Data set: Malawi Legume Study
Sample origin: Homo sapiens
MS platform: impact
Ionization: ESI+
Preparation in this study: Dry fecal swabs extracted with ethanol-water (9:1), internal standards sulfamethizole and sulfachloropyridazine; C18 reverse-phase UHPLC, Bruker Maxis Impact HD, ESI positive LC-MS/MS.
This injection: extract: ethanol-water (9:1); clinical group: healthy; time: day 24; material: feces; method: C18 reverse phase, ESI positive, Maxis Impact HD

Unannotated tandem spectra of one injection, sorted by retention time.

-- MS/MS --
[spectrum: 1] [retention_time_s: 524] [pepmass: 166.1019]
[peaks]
80.946 5
84.043 5
107.061 6
124.051 3
124.087 84
125.081 10
148.085 6
148.115 3
149.089 3
150.067 9
153.041 5
166.098 100

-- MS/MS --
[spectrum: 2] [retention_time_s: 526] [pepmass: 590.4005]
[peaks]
117.090 7
175.133 4
186.121 4
244.167 7
248.165 3
264.269 6
284.814 3
305.881 4
343.170 4
545.213 3
563.366 3
567.395 3
576.570 5
587.548 100
588.383 3
588.547 49
588.890 3
590.401 99

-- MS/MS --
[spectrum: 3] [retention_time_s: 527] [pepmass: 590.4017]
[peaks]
117.092 4
157.105 3
175.131 3
184.889 3
186.123 7
228.821 3
233.177 3
247.829 4
267.178 3
340.237 3
351.238 3
563.385 3
576.602 3
587.467 3
587.550 78
588.552 46
588.732 3
590.402 100

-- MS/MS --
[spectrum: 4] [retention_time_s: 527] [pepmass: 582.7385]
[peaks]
80.948 34
81.030 80
90.976 31
117.093 100
175.134 39
186.126 45
216.905 28
233.142 31
233.181 64
244.166 79
302.206 41
313.252 29
331.224 30
342.724 27
364.247 28
371.166 27
409.756 30
579.664 29

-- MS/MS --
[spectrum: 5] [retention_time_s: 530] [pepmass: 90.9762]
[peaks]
88.005 100
90.977 61

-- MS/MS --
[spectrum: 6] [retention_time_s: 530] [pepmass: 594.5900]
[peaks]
90.977 15
236.237 20
246.085 11
263.235 35
264.268 100
265.270 30
282.276 12
309.282 31
310.310 12
311.281 12
559.546 15
576.568 55
577.559 18
590.394 14
590.737 12
591.076 52
591.402 32
594.598 13

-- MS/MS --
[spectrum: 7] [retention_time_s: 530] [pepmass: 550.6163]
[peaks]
87.044 14
90.978 13
109.078 15
184.885 24
198.868 13
209.917 18
238.963 14
297.331 19
298.349 100
299.358 32
312.124 13
326.894 18
338.114 17
343.741 12
385.722 14
462.711 14
547.539 13
548.330 13

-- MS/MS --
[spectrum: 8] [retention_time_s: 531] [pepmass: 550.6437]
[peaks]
80.948 21
163.151 24
190.904 64
200.979 20
217.963 29
226.949 23
234.895 30
244.091 22
298.297 24
298.343 100
299.351 54
312.830 21
393.232 22
401.200 27
422.475 27
467.843 20
487.964 21
548.469 46

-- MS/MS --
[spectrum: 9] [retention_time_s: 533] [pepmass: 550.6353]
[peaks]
82.945 2
132.972 2
216.920 2
255.792 1
284.194 2
284.823 1
298.319 2
298.349 10
299.352 4
379.910 2
380.863 2
415.085 2
480.755 2
502.004 1
505.252 2
547.423 2
548.468 2
550.631 100

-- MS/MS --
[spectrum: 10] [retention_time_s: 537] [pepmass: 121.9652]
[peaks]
84.057 14
121.964 100

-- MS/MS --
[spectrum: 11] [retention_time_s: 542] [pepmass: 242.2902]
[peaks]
111.073 26
150.104 33
160.087 36
161.964 26
175.036 29
184.890 100
206.157 30
207.135 37

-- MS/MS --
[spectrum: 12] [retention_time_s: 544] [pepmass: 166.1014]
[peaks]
83.060 3
84.042 6
85.038 3
108.080 3
124.063 4
124.086 76
125.037 3
125.075 11
126.087 4
151.009 4
166.098 100

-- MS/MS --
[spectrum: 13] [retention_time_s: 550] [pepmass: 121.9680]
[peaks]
121.965 100
122.067 32
122.098 69

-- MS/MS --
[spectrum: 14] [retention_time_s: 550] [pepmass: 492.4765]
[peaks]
90.976 30
154.989 8
158.964 47
236.236 25
252.269 23
254.881 8
255.251 9
256.963 8
264.267 100
265.271 8
284.805 8
300.805 8
326.874 12
451.276 9
475.462 16
489.334 13
490.298 8
492.473 75

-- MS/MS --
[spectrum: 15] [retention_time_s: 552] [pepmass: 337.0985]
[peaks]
135.008 45
149.061 47
152.010 35
169.035 45
184.885 39
192.077 65
247.185 35
335.182 47
335.222 100

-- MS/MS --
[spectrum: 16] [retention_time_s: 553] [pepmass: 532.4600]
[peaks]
158.961 54
190.904 14
200.946 15
226.948 100
230.819 15
260.924 13
282.280 13
284.811 16
295.143 12
329.717 12
362.921 13
413.273 14
413.297 15
463.198 15
466.921 12
477.397 12
530.340 26
530.423 12

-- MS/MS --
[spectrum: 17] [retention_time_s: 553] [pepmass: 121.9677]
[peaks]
82.065 17
121.964 100

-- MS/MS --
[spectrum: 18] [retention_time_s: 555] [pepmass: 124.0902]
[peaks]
83.061 2
93.069 1
124.087 100

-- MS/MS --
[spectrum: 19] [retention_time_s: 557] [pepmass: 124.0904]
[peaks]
83.059 1
116.972 1
124.087 100

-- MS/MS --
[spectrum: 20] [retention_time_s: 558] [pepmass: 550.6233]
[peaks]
104.996 1
123.040 1
148.932 2
184.978 1
185.879 1
211.051 1
213.012 1
215.143 2
269.145 1
282.277 1
296.328 3
298.350 9
299.351 1
320.864 1
329.164 1
331.226 2
345.244 1
550.628 100

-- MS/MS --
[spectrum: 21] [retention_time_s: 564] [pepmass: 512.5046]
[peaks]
175.955 5
216.925 4
228.229 12
254.293 4
257.270 4
266.289 19
284.294 23
302.297 4
302.321 5
303.307 5
306.889 5
346.085 5
494.437 5
494.498 81
495.393 5
495.498 34
510.439 5
512.509 100

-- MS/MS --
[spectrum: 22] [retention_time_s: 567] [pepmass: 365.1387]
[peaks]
90.977 30
91.980 8
111.049 12
158.947 17
158.965 17
170.093 10
184.890 25
205.127 12
226.952 25
228.957 9
252.187 7
284.014 7
293.135 10
307.160 10
316.955 8
344.160 10
363.250 8
365.140 100

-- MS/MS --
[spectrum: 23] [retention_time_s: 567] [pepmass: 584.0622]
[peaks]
85.100 43
90.977 30
184.888 27
216.924 26
218.925 25
263.967 22
276.845 24
283.261 24
284.818 39
299.259 25
311.300 23
331.937 26
394.915 27
581.556 23
582.302 23
582.359 84
582.542 27
584.062 100

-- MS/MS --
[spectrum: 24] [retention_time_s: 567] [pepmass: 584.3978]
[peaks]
109.101 20
165.054 26
190.901 21
213.183 35
248.869 32
249.951 29
263.955 32
264.189 20
283.262 20
299.190 19
314.275 20
327.225 19
379.180 18
433.268 19
582.284 25
582.366 49
582.865 63
584.393 100

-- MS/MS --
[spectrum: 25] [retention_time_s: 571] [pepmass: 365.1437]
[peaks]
90.977 100
123.035 28
158.962 52
169.036 33
170.034 34
193.088 60
221.981 24
226.005 34
226.914 23
226.952 91
227.949 34
240.064 32
252.874 46
276.070 23
295.110 22
295.874 25
320.847 24
363.172 26

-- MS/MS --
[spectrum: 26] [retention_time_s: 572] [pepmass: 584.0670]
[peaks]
80.947 21
148.015 11
206.158 17
213.101 11
217.077 11
223.104 13
254.067 16
265.258 19
299.138 11
384.134 11
385.123 14
399.951 13
469.007 11
519.984 12
580.668 12
581.333 14
582.370 49
584.063 100

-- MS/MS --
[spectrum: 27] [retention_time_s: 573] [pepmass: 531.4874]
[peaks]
90.978 12
158.935 6
158.962 14
161.023 4
184.890 5
226.909 4
226.950 49
229.971 3
271.058 4
295.906 4
325.093 5
328.804 7
337.101 4
394.301 4
400.899 4
420.044 4
529.571 4
531.489 100

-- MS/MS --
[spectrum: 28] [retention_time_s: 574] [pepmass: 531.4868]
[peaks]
90.976 7
107.969 2
119.008 2
123.074 2
158.965 7
163.002 2
183.074 2
190.899 2
226.952 44
325.235 2
345.334 2
436.929 3
476.183 2
525.049 2
529.224 2
529.297 2
529.326 3
531.489 100

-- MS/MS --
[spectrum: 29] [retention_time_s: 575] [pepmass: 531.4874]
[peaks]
90.975 4
158.966 6
162.996 1
195.972 2
199.084 1
208.918 1
216.920 1
226.952 18
263.981 1
273.165 1
293.011 1
293.981 1
315.872 1
330.849 1
332.987 1
529.385 1
529.456 1
531.487 100

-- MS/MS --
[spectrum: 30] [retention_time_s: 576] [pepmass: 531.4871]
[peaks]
80.953 2
90.978 4
101.079 1
129.993 1
158.964 5
170.039 1
191.910 1
222.957 1
226.950 21
231.070 1
242.858 1
325.210 1
326.970 1
362.191 1
431.284 1
529.387 1
529.981 1
531.484 100

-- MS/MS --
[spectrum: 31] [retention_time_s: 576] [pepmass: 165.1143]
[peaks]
106.905 5
119.974 5
124.087 100
125.072 12
129.970 6

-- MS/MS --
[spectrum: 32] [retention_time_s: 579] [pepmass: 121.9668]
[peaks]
82.065 6
121.967 100

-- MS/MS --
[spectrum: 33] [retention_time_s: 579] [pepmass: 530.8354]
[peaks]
82.944 7
90.977 8
139.075 5
148.008 8
158.126 9
158.960 17
175.062 8
180.804 8
189.024 11
226.952 100
245.229 7
268.150 6
294.931 8
316.958 5
353.202 7
362.933 7
465.233 6
528.340 6

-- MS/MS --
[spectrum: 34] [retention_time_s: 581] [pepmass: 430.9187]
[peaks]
90.976 35
147.020 5
158.962 14
159.964 7
190.017 5
226.897 6
226.952 100
227.958 7
241.065 7
283.903 6
293.109 7
355.217 6
364.936 6
373.222 6
428.308 5
429.070 5
429.279 30
429.315 24

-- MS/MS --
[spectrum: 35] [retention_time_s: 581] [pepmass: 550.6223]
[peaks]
107.086 1
158.962 2
186.116 1
207.031 1
212.040 1
216.923 1
294.331 1
298.346 7
299.355 1
383.172 1
421.826 1
483.096 1
489.665 1
499.064 1
505.235 1
548.501 2
548.626 1
550.628 100

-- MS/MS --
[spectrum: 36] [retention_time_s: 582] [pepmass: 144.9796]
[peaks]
121.966 100
122.968 4
123.964 4
131.961 12
144.983 23

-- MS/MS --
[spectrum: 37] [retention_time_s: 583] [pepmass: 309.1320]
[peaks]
80.947 7
80.990 10
82.945 8
123.049 13
137.131 8
183.064 8
213.044 8
228.112 9
235.157 9
241.035 8
243.939 8
252.170 10
263.868 9
270.271 12
285.020 11
307.158 19
307.189 16
309.132 100

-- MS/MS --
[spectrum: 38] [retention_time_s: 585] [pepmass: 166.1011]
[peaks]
83.060 6
84.043 10
122.836 8
123.087 7
124.087 100
125.077 19
132.082 5

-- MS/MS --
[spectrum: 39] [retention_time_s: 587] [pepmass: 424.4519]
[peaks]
90.977 23
177.112 4
181.059 4
200.204 4
226.951 10
258.883 5
258.953 6
260.015 4
267.161 5
291.863 4
299.988 5
301.007 5
322.146 4
354.938 4
422.234 7
422.381 5
422.443 6
424.451 100

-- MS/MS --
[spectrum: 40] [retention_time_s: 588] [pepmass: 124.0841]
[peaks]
80.115 1
83.063 2
84.051 1
124.087 100

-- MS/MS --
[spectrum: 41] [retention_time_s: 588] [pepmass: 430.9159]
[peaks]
90.977 14
101.070 5
133.077 6
158.963 12
163.001 6
184.887 8
211.099 5
217.007 4
226.951 100
246.102 5
362.945 5
364.949 5
375.214 5
414.299 4
428.302 10
429.188 6
429.291 22
429.315 15

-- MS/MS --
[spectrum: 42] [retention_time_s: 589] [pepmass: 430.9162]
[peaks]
80.951 7
90.976 28
158.963 34
166.068 6
190.028 8
202.082 6
226.953 100
252.878 7
286.982 7
298.329 7
303.127 6
317.950 5
361.083 6
361.231 8
428.242 9
428.276 6
428.312 7
429.293 29

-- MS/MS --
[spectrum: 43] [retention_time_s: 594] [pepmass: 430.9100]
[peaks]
90.977 30
113.072 5
158.967 23
166.925 5
203.047 5
226.909 4
226.951 100
227.956 8
228.956 5
230.948 6
264.843 5
293.211 4
303.025 4
303.114 5
362.924 5
428.341 5
429.281 21
429.313 15

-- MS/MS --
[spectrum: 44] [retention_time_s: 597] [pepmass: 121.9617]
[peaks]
103.957 13
121.965 100

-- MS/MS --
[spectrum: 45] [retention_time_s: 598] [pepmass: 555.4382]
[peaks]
90.980 6
150.928 6
216.921 13
226.950 18
273.180 10
279.003 7
285.821 7
327.228 45
328.226 7
484.968 7
530.355 8
541.534 12
551.627 10
552.638 40
553.349 14
553.633 8
553.846 7
555.435 100

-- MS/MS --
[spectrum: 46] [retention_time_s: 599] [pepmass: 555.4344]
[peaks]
80.947 4
135.008 3
158.963 4
216.925 10
218.921 4
273.183 19
274.179 4
327.228 29
328.233 12
329.228 3
352.805 4
386.979 4
541.538 3
551.624 3
552.643 17
553.349 12
553.850 10
555.440 100

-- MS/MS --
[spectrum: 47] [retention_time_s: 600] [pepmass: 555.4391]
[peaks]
87.043 4
216.918 2
226.956 5
273.183 21
274.185 4
275.192 3
327.228 37
328.229 12
352.900 3
440.067 2
551.636 8
552.467 2
552.634 20
553.350 13
553.577 3
553.646 3
553.853 3
555.438 100

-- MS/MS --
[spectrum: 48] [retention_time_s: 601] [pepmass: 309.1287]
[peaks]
140.977 6
158.963 7
184.886 8
199.194 8
221.188 5
229.982 11
267.124 6
275.205 10
291.117 6
307.112 7
307.154 7
309.133 100

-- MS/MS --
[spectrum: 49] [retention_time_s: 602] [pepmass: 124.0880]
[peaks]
96.067 1
107.061 1
122.083 1
124.087 100

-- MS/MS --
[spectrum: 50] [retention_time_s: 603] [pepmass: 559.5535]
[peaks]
90.977 12
135.002 10
158.964 22
177.139 8
216.922 12
218.919 12
226.953 39
261.177 8
313.089 9
322.150 8
409.192 9
422.963 8
525.432 8
541.546 38
556.434 12
557.291 11
557.507 43
559.559 100

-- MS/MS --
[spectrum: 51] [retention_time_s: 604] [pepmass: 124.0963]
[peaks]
83.060 100
84.041 46

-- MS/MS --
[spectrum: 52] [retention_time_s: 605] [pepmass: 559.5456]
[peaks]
81.029 8
137.098 9
158.967 14
167.152 8
175.146 13
226.949 24
245.226 8
258.960 11
263.234 19
283.159 8
352.892 8
354.891 9
515.311 10
541.548 56
542.550 13
556.368 11
557.365 11
559.550 100

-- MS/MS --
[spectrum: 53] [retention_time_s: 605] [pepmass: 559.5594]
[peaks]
90.952 7
90.974 9
158.964 7
226.954 25
245.227 11
281.250 6
323.001 5
323.138 8
327.178 6
331.313 7
345.335 10
349.320 15
515.342 8
524.517 5
541.545 30
542.549 6
557.487 13
559.558 100

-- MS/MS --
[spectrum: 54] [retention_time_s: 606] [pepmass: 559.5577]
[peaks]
90.973 13
140.069 5
150.119 5
158.963 10
175.127 7
200.957 6
226.955 18
331.308 7
420.882 10
468.378 7
488.937 6
515.324 9
519.289 5
541.540 51
542.564 17
557.293 6
557.501 7
559.556 100

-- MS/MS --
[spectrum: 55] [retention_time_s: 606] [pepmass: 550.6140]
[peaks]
106.968 12
158.965 9
177.011 10
209.070 9
212.038 9
220.954 9
226.953 13
233.115 9
238.260 9
287.104 10
298.346 100
299.348 35
300.338 9
306.896 9
357.956 10
496.140 11
515.490 9
547.270 9

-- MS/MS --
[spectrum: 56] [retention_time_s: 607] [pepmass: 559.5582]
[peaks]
135.098 6
218.919 5
223.981 6
236.013 5
240.972 5
260.959 6
284.961 5
295.894 8
345.324 9
363.347 7
515.313 9
519.026 5
541.551 31
542.505 6
542.547 16
557.474 5
557.903 5
559.553 100

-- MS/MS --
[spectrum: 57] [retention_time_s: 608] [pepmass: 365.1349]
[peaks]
90.977 66
129.981 9
158.964 40
161.019 7
181.079 7
184.891 19
187.072 9
222.949 7
222.973 7
226.952 97
292.116 7
296.992 9
305.146 7
322.961 8
324.139 7
363.095 8
363.164 9
365.137 100

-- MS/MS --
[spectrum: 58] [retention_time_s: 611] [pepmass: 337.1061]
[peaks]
163.073 2
169.033 5
184.024 2
200.947 2
209.036 2
268.945 2
270.997 2
271.023 2
271.121 2
279.154 2
291.183 2
321.209 3
335.110 5
335.223 14
337.106 100

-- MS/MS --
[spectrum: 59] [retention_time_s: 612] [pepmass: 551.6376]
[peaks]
80.947 2
90.975 3
104.989 2
140.064 2
152.007 2
174.962 3
205.153 3
216.920 3
223.140 2
259.918 4
296.324 6
298.344 17
299.348 6
352.400 3
401.010 3
476.337 2
548.963 4
551.633 100

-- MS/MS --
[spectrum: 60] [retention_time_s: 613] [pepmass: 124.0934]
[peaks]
80.059 12
83.060 100
107.060 13

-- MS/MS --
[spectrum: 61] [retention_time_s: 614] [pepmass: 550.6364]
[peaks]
90.977 2
158.965 1
227.957 1
235.132 1
238.988 1
243.942 1
255.211 1
263.164 1
298.347 9
299.354 1
345.241 2
459.321 1
505.142 1
511.315 1
542.420 2
548.512 1
548.574 1
550.630 100

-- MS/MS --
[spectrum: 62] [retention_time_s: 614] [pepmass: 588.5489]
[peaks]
90.976 23
158.968 47
214.949 24
256.983 22
260.958 21
282.042 28
322.992 25
336.900 26
348.244 21
383.145 22
426.909 23
450.956 35
452.173 26
494.901 33
547.026 25
585.302 21
585.484 29
588.547 100

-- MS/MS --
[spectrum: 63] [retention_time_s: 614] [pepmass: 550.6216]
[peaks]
103.010 32
190.907 22
202.058 27
229.082 23
296.323 23
298.347 100
299.352 33
300.354 45
310.306 23
313.043 28
320.738 26
323.159 25
327.196 24
365.992 23
380.060 34
435.313 27
547.602 23
548.458 25

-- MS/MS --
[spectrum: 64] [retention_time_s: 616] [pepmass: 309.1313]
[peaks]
90.977 15
107.967 5
151.099 7
167.102 9
181.085 4
181.113 5
195.965 11
221.155 5
251.119 4
270.278 4
284.934 4
307.189 5
309.129 100

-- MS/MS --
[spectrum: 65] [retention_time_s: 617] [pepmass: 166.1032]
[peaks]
84.045 4
108.007 3
120.979 3
123.083 7
124.087 100
125.080 14
148.087 12

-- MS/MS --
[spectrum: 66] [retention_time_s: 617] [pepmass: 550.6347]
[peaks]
81.072 2
90.978 2
158.967 1
169.048 1
216.920 2
229.143 1
263.120 1
298.347 11
299.348 2
366.071 1
416.043 1
484.953 1
491.461 1
493.244 1
518.696 1
533.304 1
547.405 1
550.630 100

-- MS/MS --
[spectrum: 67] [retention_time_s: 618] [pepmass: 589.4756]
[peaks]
82.074 7
90.976 9
123.080 7
164.989 7
170.037 7
184.889 8
226.946 6
269.954 8
285.994 7
352.888 12
423.130 8
453.234 7
471.128 8
544.969 7
565.371 7
587.369 7
587.549 100
589.474 13

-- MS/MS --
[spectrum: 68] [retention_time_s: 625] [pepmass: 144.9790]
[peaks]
121.966 100
123.962 3
131.961 13
144.982 30

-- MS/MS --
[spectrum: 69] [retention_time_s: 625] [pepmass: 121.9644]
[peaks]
95.060 8
121.967 100

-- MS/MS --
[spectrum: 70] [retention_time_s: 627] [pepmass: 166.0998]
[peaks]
81.043 5
84.043 23
123.097 4
124.087 97
126.012 5
126.074 5
138.015 7
147.091 6
148.087 15
166.097 100

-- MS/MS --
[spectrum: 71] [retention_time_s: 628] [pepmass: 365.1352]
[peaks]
80.953 10
90.974 95
114.089 8
134.989 6
158.965 66
185.887 9
223.087 7
226.955 75
227.957 6
230.989 7
251.127 7
253.999 6
280.113 5
299.094 7
321.192 7
322.956 7
363.187 12
365.138 100

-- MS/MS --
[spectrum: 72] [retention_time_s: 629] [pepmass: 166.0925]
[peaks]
84.044 7
120.081 6
124.086 100
124.118 5
125.087 19
126.090 4
148.088 6
149.068 5

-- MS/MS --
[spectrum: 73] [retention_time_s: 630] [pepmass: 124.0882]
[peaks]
83.060 2
124.087 100

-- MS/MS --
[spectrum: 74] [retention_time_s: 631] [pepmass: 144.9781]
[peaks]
121.966 100
123.963 4
131.961 11
